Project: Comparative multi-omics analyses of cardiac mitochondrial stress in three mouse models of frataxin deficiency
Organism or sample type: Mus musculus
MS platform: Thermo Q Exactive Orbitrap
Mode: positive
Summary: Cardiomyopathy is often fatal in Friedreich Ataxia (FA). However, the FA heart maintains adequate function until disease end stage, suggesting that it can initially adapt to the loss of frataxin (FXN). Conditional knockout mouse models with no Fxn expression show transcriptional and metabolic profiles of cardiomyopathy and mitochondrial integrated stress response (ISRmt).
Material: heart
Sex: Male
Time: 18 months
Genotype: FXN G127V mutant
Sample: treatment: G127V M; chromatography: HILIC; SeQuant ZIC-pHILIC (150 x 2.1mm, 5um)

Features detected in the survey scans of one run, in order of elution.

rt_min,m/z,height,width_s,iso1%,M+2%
13.62,379.916,3.1e4,21,-,-
13.62,113.090,2.9e4,72,-,-
13.62,275.935,2.3e4,26,-,-
13.64,318.059,3.0e4,20,-,-
13.64,158.922,2.4e4,9,-,-
13.64,288.048,2.3e4,18,-,-
13.67,340.081,1.6e5,18,-,-
13.67,529.988,1.0e5,20,-,-
13.67,218.984,9.6e4,70,-,-
13.67,252.993,3.2e4,15,-,-
13.67,460.837,2.8e4,13,-,-
13.67,416.873,2.8e4,11,-,-
13.67,360.884,2.2e4,11,-,-
13.69,571.000,7.6e4,37,-,-
13.69,260.011,6.5e4,72,-,-
13.69,176.038,4.0e4,13,-,-
13.69,627.949,3.4e4,24,-,-
13.69,382.866,2.4e4,11,-,-
13.69,170.118,2.3e4,282,-,-
13.71,209.129,6.2e4,22,-,-
13.71,362.063,3.9e4,15,-,-
13.71,525.030,3.3e4,24,-,-
13.71,228.171,2.6e4,20,-,-
13.73,458.848,2.6e4,15,-,-
13.73,414.884,2.5e4,13,-,-
13.73,285.069,2.3e4,7,-,-
13.75,263.087,9.2e4,14,-,-
13.75,290.098,8.1e4,17,-,-
13.75,509.007,7.1e4,30,-,-
13.78,274.014,3.7e4,16,-,-
13.78,189.151,2.6e4,11,-,-
13.78,760.222,2.2e4,12,-,-
13.78,161.129,2.2e4,18,-,-
13.80,749.083,4.7e4,16,-,-
13.80,144.138,4.3e4,63,-,-
13.80,733.106,2.7e4,12,-,-
13.80,404.025,2.5e4,18,-,-
13.82,637.140,5.5e4,16,-,-
13.82,178.050,3.4e4,349,-,-
13.82,157.080,2.4e4,45,-,-
13.82,180.087,2.2e4,18,-,-
13.84,298.187,2.1e5,13,14,-
13.84,158.165,5.7e4,23,-,-
13.84,404.175,4.4e4,18,-,-
13.84,735.095,3.9e4,16,-,-
13.84,195.032,3.9e4,147,-,-
13.84,190.157,3.4e4,13,-,-
13.84,146.165,3.3e4,47,-,-
13.84,210.113,2.6e4,283,-,-
13.86,307.083,1.6e5,13,25,-
13.86,205.155,8.0e4,16,-,-
13.86,249.072,6.9e4,14,-,-
13.86,207.078,4.1e4,68,-,-
13.86,215.223,3.3e4,32,-,-
13.86,175.087,2.8e4,165,-,-
13.86,197.092,2.7e4,321,-,-
13.86,192.050,2.7e4,15,-,-
13.86,70.570,2.3e4,12,-,-
13.88,651.107,6.2e4,16,25,-
13.88,199.039,4.8e4,253,-,-
13.88,637.116,4.8e4,17,-,-
13.88,757.076,2.3e4,13,-,-
13.88,673.089,2.3e4,10,-,-
13.91,657.124,1.1e5,20,27,-
13.93,175.144,1.8e5,16,-,-
13.93,119.090,1.3e5,417,-,-
13.93,333.169,3.9e4,64,-,-
13.93,270.148,3.4e4,51,-,-
13.93,147.084,2.6e4,17,-,-
13.93,169.134,2.5e4,282,-,-
13.95,114.070,3.0e4,83,-,-
13.95,192.113,2.3e4,30,-,-
13.97,122.072,2.3e4,280,-,-
13.99,227.223,2.7e4,59,-,-
14.02,291.702,5.1e4,38,-,-
14.02,193.132,2.9e4,5,-,-
14.04,604.105,4.9e4,13,-,-
14.04,556.138,2.7e4,13,-,-
14.06,203.007,4.7e4,70,-,-
14.06,238.038,4.4e4,14,-,-
14.08,297.917,5.5e4,60,-,-
14.11,277.103,2.9e4,12,-,-
14.13,444.032,2.8e4,15,-,-
14.13,275.978,2.3e4,28,-,-
14.13,237.979,2.2e4,28,-,-
14.15,118.065,2.6e4,252,-,-
14.15,158.922,2.5e4,31,-,-
14.18,114.063,3.0e4,162,-,-
14.20,711.049,3.8e4,15,-,-
14.20,590.090,3.3e4,15,-,-
14.20,212.092,3.0e4,8,-,-
14.22,164.930,1.5e5,31,-,-
14.22,689.066,1.5e5,16,20,-
14.22,279.006,5.0e4,69,-,-
14.22,243.983,3.7e4,31,-,-
14.24,259.961,6.3e4,59,-,-
14.24,166.052,6.2e4,72,-,-
14.27,128.954,8.1e4,34,-,-
14.27,263.088,5.5e4,15,-,-
14.27,213.121,3.4e4,18,-,-
